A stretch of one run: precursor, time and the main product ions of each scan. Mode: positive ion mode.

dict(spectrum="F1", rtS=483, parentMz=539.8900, Mz=[86.0967, 124.9988, 163.0157, 184.0741, 313.2022, 321.2096, 331.2151, 337.2021, 339.2194, 340.2224, 357.2303, 358.2316, 419.2522, 478.3278, 479.3300, 497.2782, 504.3427, 505.3484], abundance=[6, 5, 4, 5, 11, 14, 21, 4, 86, 19, 40, 7, 8, 100, 26, 15, 21, 7])

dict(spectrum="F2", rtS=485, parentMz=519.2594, Mz=[184.0721, 307.1101, 321.2209, 337.2045, 339.2196, 340.2214, 357.2324, 363.1673, 478.3320, 479.3345, 504.3466, 517.3434, 517.3787, 519.2596], abundance=[8, 2, 3, 3, 16, 3, 6, 4, 8, 3, 2, 2, 3, 100])

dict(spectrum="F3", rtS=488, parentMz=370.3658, Mz=[311.2932, 312.2960, 370.3657], abundance=[100, 25, 10])

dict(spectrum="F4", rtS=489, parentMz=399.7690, Mz=[86.0969, 124.9999, 163.0142, 181.0234, 184.0713, 216.9792, 313.2024, 321.2083, 322.2122, 331.2149, 332.2166, 339.2187, 340.2240, 357.2296, 358.2318], abundance=[14, 13, 21, 6, 10, 4, 12, 14, 5, 35, 5, 100, 21, 39, 8])

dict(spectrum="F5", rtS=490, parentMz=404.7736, Mz=[86.0969, 124.9994, 163.0145, 184.0716, 198.9712, 216.9748, 283.2605, 295.1959, 313.2035, 314.2050, 331.2134, 332.2167, 337.2057, 339.2166, 343.1915, 349.2257], abundance=[10, 14, 15, 15, 4, 5, 8, 9, 34, 5, 100, 10, 10, 5, 7, 7])

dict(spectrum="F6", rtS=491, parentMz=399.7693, Mz=[86.0965, 124.9994, 163.0140, 180.9573, 184.0730, 198.9674, 216.9782, 295.1911, 313.2044, 314.2087, 321.2086, 331.2139, 332.2186, 337.2047, 339.2195, 340.2228, 357.2304, 358.2328], abundance=[17, 15, 24, 4, 11, 4, 5, 7, 20, 5, 18, 33, 8, 5, 100, 20, 43, 8])

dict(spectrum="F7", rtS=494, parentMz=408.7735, Mz=[86.0961, 124.9998, 163.0144, 181.0242, 184.0730, 198.9633, 216.9741, 295.1935, 311.2936, 313.2037, 314.2058, 331.2138, 332.2147, 337.2032, 339.2167, 340.2157, 349.2220, 357.2320], abundance=[13, 13, 17, 4, 19, 6, 6, 15, 24, 47, 6, 100, 18, 4, 13, 4, 7, 6])

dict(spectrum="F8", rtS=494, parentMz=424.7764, Mz=[86.0966, 124.9986, 163.0143, 181.0241, 184.0714, 222.9081, 240.9187, 264.2690, 313.2020, 331.2121, 337.2005, 339.2190, 343.1926, 344.1961, 357.2281, 359.2498, 361.2036, 362.2058], abundance=[11, 21, 30, 7, 17, 7, 8, 7, 8, 19, 7, 18, 100, 24, 11, 9, 55, 18])

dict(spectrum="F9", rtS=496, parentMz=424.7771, Mz=[86.0973, 124.9987, 163.0143, 166.0606, 184.0720, 222.9078, 240.9153, 313.2019, 331.2167, 339.2238, 340.2263, 343.1921, 344.1938, 357.2355, 361.2041, 362.2060, 365.2325, 371.2253], abundance=[24, 9, 17, 7, 17, 7, 10, 7, 15, 14, 8, 100, 33, 7, 50, 9, 8, 11])

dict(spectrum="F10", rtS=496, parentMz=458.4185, Mz=[85.0287, 339.3246, 340.3277, 456.4053, 458.4180], abundance=[11, 100, 25, 16, 12])

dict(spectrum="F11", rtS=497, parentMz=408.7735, Mz=[86.0975, 120.0796, 124.9999, 163.0148, 167.0872, 184.0708, 295.1934, 311.2954, 313.2043, 314.2080, 331.2144, 332.2187, 339.2204, 349.2285, 357.2263], abundance=[9, 7, 6, 16, 4, 19, 13, 11, 41, 7, 100, 13, 8, 10, 6])

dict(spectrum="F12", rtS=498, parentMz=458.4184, Mz=[85.0279, 339.3243, 340.3272, 456.4028, 458.4181], abundance=[11, 100, 24, 21, 15])

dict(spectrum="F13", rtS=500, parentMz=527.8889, Mz=[86.0965, 124.9991, 163.0145, 313.2047, 321.2082, 331.2132, 332.2204, 339.2190, 340.2226, 357.2278, 358.2332, 419.2531, 478.3280, 479.3298, 504.3419, 505.3452], abundance=[6, 5, 6, 10, 14, 25, 4, 86, 15, 41, 11, 9, 100, 22, 22, 8])

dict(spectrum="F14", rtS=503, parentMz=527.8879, Mz=[86.0946, 163.0156, 184.0719, 313.2024, 321.2088, 331.2124, 332.2176, 339.2188, 340.2226, 341.2237, 357.2293, 358.2336, 419.2523, 478.3260, 479.3316, 480.3310, 504.3426, 505.3477], abundance=[7, 10, 4, 11, 14, 30, 5, 95, 18, 4, 35, 8, 10, 100, 28, 6, 22, 7])

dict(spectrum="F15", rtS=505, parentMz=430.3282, Mz=[120.0802, 121.0837, 166.0857, 167.0876, 311.2943, 312.2956, 427.3369, 428.3411], abundance=[100, 7, 58, 7, 17, 7, 46, 20])

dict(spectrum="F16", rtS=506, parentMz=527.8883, Mz=[86.0951, 163.0142, 184.0728, 313.2033, 321.2082, 331.2123, 332.2142, 339.2201, 340.2197, 349.2201, 357.2277, 358.2289, 419.2567, 478.3266, 479.3289, 480.3290, 504.3400, 505.3451], abundance=[5, 6, 6, 28, 8, 51, 10, 58, 16, 7, 23, 8, 10, 100, 30, 5, 12, 8])

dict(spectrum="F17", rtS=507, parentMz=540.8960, Mz=[86.0968, 124.9993, 163.0142, 295.1891, 313.2037, 321.2077, 331.2134, 339.2188, 340.2232, 357.2292, 358.2309, 419.2569, 420.2562, 478.3268, 479.3307, 480.3287, 504.3416, 505.3466], abundance=[12, 5, 8, 5, 14, 17, 30, 100, 24, 42, 9, 9, 5, 100, 25, 5, 30, 7])

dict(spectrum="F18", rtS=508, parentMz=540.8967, Mz=[86.0964, 163.0122, 184.0744, 313.2046, 321.2076, 322.2139, 331.2131, 337.2052, 339.2178, 340.2224, 357.2282, 358.2303, 419.2563, 478.3277, 479.3298, 480.3305, 504.3422, 505.3448], abundance=[5, 5, 4, 10, 16, 7, 24, 5, 98, 19, 38, 11, 10, 100, 27, 4, 21, 6])

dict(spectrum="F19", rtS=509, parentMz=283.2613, Mz=[88.0757, 95.0861, 102.0892, 116.1002, 121.1006], abundance=[100, 49, 73, 49, 59])

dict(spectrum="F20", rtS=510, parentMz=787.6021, Mz=[146.9808, 184.0720, 185.0756, 601.5048, 725.4973, 784.5706], abundance=[12, 100, 6, 5, 6, 11])

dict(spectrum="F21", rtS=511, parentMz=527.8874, Mz=[163.0122, 295.1931, 313.2021, 314.2104, 327.2206, 331.2137, 332.2131, 339.2208, 349.2243, 357.2269, 419.2510, 478.2693, 478.3268, 479.3274, 480.3349, 524.6042, 525.3733, 526.3049], abundance=[5, 14, 47, 6, 6, 100, 17, 8, 15, 5, 11, 5, 98, 24, 7, 8, 11, 9])

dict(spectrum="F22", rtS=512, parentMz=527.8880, Mz=[124.9990, 163.0142, 184.0716, 295.1938, 313.2011, 314.2045, 331.2141, 332.2149, 339.2139, 349.2175, 357.2294, 419.2499, 478.3272, 479.3310, 524.5997, 525.3111, 525.3753, 526.3304], abundance=[5, 8, 12, 10, 39, 9, 79, 30, 10, 8, 8, 9, 100, 37, 7, 6, 24, 7])

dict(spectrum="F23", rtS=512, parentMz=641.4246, Mz=[184.0707, 283.2605, 638.6108, 639.3066, 639.3818, 641.4280], abundance=[4, 5, 2, 2, 10, 100])

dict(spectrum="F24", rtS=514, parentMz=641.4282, Mz=[175.1324, 184.0678, 283.2631, 312.2936, 639.3897, 641.4305], abundance=[2, 2, 6, 2, 8, 100])

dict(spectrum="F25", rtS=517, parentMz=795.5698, Mz=[146.9809, 184.0717, 185.0764, 504.3420, 577.5095, 625.5148, 655.5604, 723.4937, 733.5049, 749.5019, 782.5638, 783.5653, 792.5809, 793.5778], abundance=[23, 100, 5, 4, 4, 5, 6, 7, 9, 5, 12, 7, 8, 7])

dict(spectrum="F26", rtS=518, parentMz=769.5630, Mz=[146.9804, 184.0717, 185.0744, 478.3214, 599.4976, 697.4717, 707.4953, 723.4899, 756.5454, 766.5679], abundance=[20, 100, 5, 4, 4, 4, 8, 7, 8, 5])

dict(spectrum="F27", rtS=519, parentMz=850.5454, Mz=[86.0959, 146.9806, 184.0727, 577.5157, 578.5194, 599.4941, 600.4996, 723.4869, 724.4906, 782.5624, 783.5663, 784.5688], abundance=[7, 32, 12, 10, 5, 19, 8, 32, 14, 100, 50, 13])

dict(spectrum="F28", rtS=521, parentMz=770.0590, Mz=[146.9801, 184.0717, 185.0746, 599.4958, 697.4723, 707.4935, 708.4950, 723.4852, 756.5467, 757.5484, 766.5636, 767.5684], abundance=[17, 100, 7, 4, 4, 6, 4, 6, 7, 5, 5, 5])

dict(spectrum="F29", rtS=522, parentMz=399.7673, Mz=[86.0966, 124.9986, 163.0129, 184.0722, 216.9777, 283.2621, 295.1904, 313.1981, 321.2076, 331.2108, 332.2166, 337.2051, 339.2181, 340.2203, 341.2241, 357.2281, 358.2293], abundance=[10, 7, 22, 11, 8, 5, 10, 15, 16, 31, 6, 7, 100, 25, 5, 43, 6])

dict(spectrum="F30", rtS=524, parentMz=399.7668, Mz=[86.0961, 124.9987, 163.0149, 181.0239, 184.0714, 216.9760, 283.2578, 313.2020, 321.2072, 322.2106, 331.2128, 332.2107, 339.2179, 340.2193, 349.2226, 357.2287, 358.2306], abundance=[10, 14, 24, 7, 11, 8, 6, 16, 20, 4, 29, 5, 100, 19, 5, 44, 8])

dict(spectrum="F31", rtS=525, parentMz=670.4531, Mz=[184.0738, 283.2613, 311.2968, 667.4162, 668.4449, 668.5455, 668.6190, 670.4518], abundance=[2, 7, 4, 2, 2, 2, 3, 100])

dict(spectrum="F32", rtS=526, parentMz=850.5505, Mz=[146.9805, 184.0703, 577.5154, 578.5139, 599.4948, 600.5020, 723.4891, 724.4935, 782.5604, 783.5652, 784.5722], abundance=[35, 10, 10, 5, 21, 7, 37, 15, 100, 49, 13])

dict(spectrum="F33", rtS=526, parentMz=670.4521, Mz=[117.0896, 184.0765, 283.2577, 311.2944, 389.2460, 667.4180, 668.6101, 670.4518], abundance=[2, 2, 4, 5, 2, 2, 3, 100])

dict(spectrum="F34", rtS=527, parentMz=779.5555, Mz=[86.0965, 146.9804, 164.9904, 184.0714, 467.2517, 577.5134, 578.5168, 599.4962, 600.4990, 723.4886, 724.4916], abundance=[10, 100, 8, 11, 5, 38, 12, 64, 20, 70, 21])

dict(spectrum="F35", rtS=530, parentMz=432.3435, Mz=[103.0542, 120.0795, 121.0805, 158.9615, 163.0135, 166.0845, 167.0860, 189.0044, 301.8889, 311.2901, 312.2946, 331.2091], abundance=[6, 100, 9, 15, 5, 51, 9, 7, 5, 34, 6, 6])

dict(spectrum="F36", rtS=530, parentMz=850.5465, Mz=[146.9797, 184.0714, 577.5145, 599.4961, 600.4977, 723.4885, 724.4927, 782.5604, 783.5665, 784.5699], abundance=[28, 7, 11, 24, 8, 32, 18, 100, 48, 11])

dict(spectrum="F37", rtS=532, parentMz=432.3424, Mz=[90.9761, 103.0541, 120.0799, 121.0836, 131.0482, 149.0559, 158.9631, 163.0128, 166.0850, 167.0876, 174.9860, 311.2892, 312.2977, 331.2119, 419.2381], abundance=[10, 5, 100, 11, 6, 5, 12, 5, 47, 6, 6, 27, 10, 6, 4])

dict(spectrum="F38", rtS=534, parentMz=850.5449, Mz=[86.0964, 146.9805, 184.0706, 577.5143, 578.5167, 599.4945, 600.4995, 601.5064, 723.4217, 723.4874, 724.4966, 782.5602, 783.5638, 784.5669], abundance=[7, 28, 10, 12, 4, 24, 9, 5, 4, 42, 17, 100, 55, 10])

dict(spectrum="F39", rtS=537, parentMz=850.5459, Mz=[86.0958, 146.9809, 184.0707, 577.5135, 599.4915, 600.5002, 723.4871, 724.4911, 782.5602, 783.5626, 784.5718], abundance=[5, 25, 8, 8, 19, 6, 27, 11, 100, 45, 13])

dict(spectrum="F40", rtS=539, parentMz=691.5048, Mz=[184.0716, 185.0749, 311.2918, 313.1866, 353.2270, 389.2483, 447.2903, 621.4050, 679.4543, 689.1024, 689.4534, 689.4882, 691.5039], abundance=[11, 5, 63, 5, 8, 6, 11, 4, 6, 5, 12, 12, 100])

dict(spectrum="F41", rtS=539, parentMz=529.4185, Mz=[143.1033, 311.2872, 312.2866, 331.2141, 478.3254, 527.3853, 529.4163], abundance=[8, 5, 4, 6, 7, 100, 50])

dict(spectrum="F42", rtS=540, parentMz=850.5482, Mz=[146.9796, 184.0723, 577.5120, 578.5135, 599.4912, 600.4968, 723.4881, 724.4922, 725.4996, 782.5600, 783.5640, 784.5660], abundance=[29, 5, 9, 5, 20, 9, 35, 13, 4, 100, 48, 10])

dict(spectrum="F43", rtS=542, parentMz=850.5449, Mz=[146.9809, 184.0709, 577.5134, 599.4987, 600.5010, 723.4872, 724.4915, 725.4933, 782.5609, 783.5608, 784.5644], abundance=[35, 6, 12, 20, 9, 29, 15, 4, 100, 49, 18])

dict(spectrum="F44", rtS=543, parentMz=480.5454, Mz=[478.3274, 480.5438], abundance=[4, 100])

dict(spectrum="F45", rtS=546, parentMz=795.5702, Mz=[86.0955, 146.9799, 184.0702, 185.0728, 577.5107, 599.4964, 603.5248, 625.5121, 626.5178, 723.4855, 724.4949, 733.5043, 749.5028, 750.5057, 782.5596, 783.5613, 792.5745, 793.5843], abundance=[8, 50, 100, 7, 9, 11, 5, 11, 5, 17, 6, 12, 15, 6, 30, 15, 8, 6])

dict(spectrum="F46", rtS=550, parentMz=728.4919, Mz=[184.0705, 337.2697, 338.2719, 728.4930], abundance=[60, 4, 3, 100])

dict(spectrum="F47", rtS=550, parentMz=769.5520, Mz=[146.9791, 184.0708, 185.0741, 697.4671, 707.4872, 708.4960, 723.4886, 756.5447, 757.5483, 760.5758, 766.5609], abundance=[24, 100, 5, 5, 7, 4, 6, 8, 6, 4, 6])

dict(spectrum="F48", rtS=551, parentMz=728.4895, Mz=[184.0708, 337.2696, 338.2722, 725.4348, 728.4905], abundance=[46, 7, 2, 2, 100])

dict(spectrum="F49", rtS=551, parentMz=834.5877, Mz=[86.0965, 146.9794, 184.0705, 627.5258, 629.5427, 649.5093, 650.5112, 651.5264, 652.5295, 652.5944, 773.5012, 774.5034, 775.5100, 776.5167, 776.5859, 777.5854, 832.5732, 834.5872], abundance=[19, 100, 82, 11, 20, 66, 33, 47, 19, 14, 56, 30, 48, 25, 23, 12, 72, 76])

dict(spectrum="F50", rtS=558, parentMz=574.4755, Mz=[574.4725], abundance=[100])

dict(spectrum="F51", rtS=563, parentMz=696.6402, Mz=[184.0712, 311.2908, 312.2934, 696.6403], abundance=[13, 100, 22, 28])

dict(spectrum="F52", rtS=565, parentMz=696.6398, Mz=[184.0697, 311.2904, 312.2932, 696.6404], abundance=[10, 100, 21, 26])

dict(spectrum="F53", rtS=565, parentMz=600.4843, Mz=[534.3148, 597.4097, 598.4719, 600.4879], abundance=[3, 2, 49, 100])

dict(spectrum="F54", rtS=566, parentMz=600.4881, Mz=[534.3067, 597.3797, 598.4684, 600.4871], abundance=[3, 1, 19, 100])

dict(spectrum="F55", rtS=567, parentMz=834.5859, Mz=[146.9788, 184.0700, 649.5040, 650.5060, 651.5245, 652.5260, 652.5916, 773.4999, 774.4970, 775.5137, 776.5161, 776.5890, 830.5594, 831.0520, 831.5555, 832.0609, 832.5722, 834.5872], abundance=[100, 38, 42, 17, 79, 27, 16, 39, 17, 54, 26, 20, 17, 40, 29, 18, 62, 95])

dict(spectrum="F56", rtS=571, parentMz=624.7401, Mz=[539.9982, 622.0188, 623.0224], abundance=[11, 100, 17])

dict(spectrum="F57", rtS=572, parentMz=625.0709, Mz=[477.9813, 539.9971, 558.0068, 622.0184, 623.0225], abundance=[4, 11, 4, 100, 18])

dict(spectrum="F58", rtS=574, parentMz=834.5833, Mz=[86.0948, 146.9789, 184.0685, 207.9942, 629.5402, 630.5411, 649.5078, 650.5032, 651.5230, 652.5306, 773.4985, 774.4979, 775.5130, 776.5201, 776.5847, 831.0666, 832.5715, 834.5872], abundance=[10, 86, 29, 10, 17, 11, 33, 16, 63, 27, 33, 11, 60, 26, 18, 10, 62, 100])

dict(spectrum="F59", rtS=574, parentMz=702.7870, Mz=[184.0695, 226.9499, 312.2936, 339.2774, 429.3215, 700.4883, 702.7830], abundance=[100, 14, 5, 6, 9, 5, 77])

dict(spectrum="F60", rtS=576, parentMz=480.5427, Mz=[228.2621, 480.5424], abundance=[3, 100])

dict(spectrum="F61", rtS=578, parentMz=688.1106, Mz=[184.0722, 185.0763, 555.4247, 684.4376, 685.4264, 685.4796, 688.1121], abundance=[13, 6, 7, 5, 10, 8, 100])

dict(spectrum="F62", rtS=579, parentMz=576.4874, Mz=[164.9177, 264.2609, 573.4980, 574.4913, 576.4858], abundance=[10, 2, 3, 4, 100])

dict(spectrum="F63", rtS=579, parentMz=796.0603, Mz=[86.0959, 146.9786, 184.0700, 185.0736, 577.5099, 578.5203, 599.4881, 600.5002, 603.5245, 625.5037, 626.5123, 723.4781, 724.4814, 749.4964, 750.5083, 782.5510, 783.5569, 793.5710], abundance=[12, 80, 100, 9, 11, 8, 27, 8, 11, 18, 11, 28, 12, 28, 13, 51, 20, 8])

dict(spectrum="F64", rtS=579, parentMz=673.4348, Mz=[592.4773, 670.3805, 671.4319, 671.4692, 673.4367], abundance=[6, 5, 7, 11, 100])

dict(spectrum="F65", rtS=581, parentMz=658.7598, Mz=[656.5390, 658.7627], abundance=[5, 100])

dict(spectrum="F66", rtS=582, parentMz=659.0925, Mz=[638.8947, 659.0956], abundance=[5, 100])

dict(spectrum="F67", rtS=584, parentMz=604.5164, Mz=[536.3224, 602.4988, 604.5172], abundance=[3, 13, 100])

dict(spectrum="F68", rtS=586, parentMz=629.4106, Mz=[255.2247, 283.2629, 313.1945, 492.2979, 626.5101, 627.5558, 627.8913, 629.4090], abundance=[5, 8, 5, 8, 8, 6, 6, 100])

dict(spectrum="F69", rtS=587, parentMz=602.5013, Mz=[584.4913, 600.0605, 600.3950, 600.7272, 602.5009], abundance=[1, 1, 1, 1, 100])

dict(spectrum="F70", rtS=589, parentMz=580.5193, Mz=[164.9170, 252.2627, 264.2638, 265.2672, 282.2721, 562.5102], abundance=[9, 22, 100, 19, 15, 6])

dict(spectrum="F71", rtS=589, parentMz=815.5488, Mz=[146.9779, 184.0694, 185.0713, 757.5136, 812.6050, 815.5468], abundance=[7, 100, 5, 4, 8, 67])

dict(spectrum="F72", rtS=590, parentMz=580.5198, Mz=[164.9172, 252.2628, 264.2636, 265.2664, 282.2736, 544.4998, 562.5095, 577.4929, 578.4937], abundance=[13, 19, 100, 23, 14, 6, 13, 11, 6])

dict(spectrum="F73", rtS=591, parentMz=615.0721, Mz=[614.5126, 614.7333, 615.0685, 615.4034, 615.5606], abundance=[6, 100, 95, 57, 10])

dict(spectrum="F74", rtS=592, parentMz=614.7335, Mz=[613.3351, 613.3716, 614.4775, 614.7341, 615.0679], abundance=[5, 8, 5, 89, 100])

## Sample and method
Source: Mus musculus
Instrument: impact
Preparation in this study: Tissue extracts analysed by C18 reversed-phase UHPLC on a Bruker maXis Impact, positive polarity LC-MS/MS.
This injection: method: C18 RP-UHPLC positive maXis Impact; treatment: GBS colonization; material: cervix
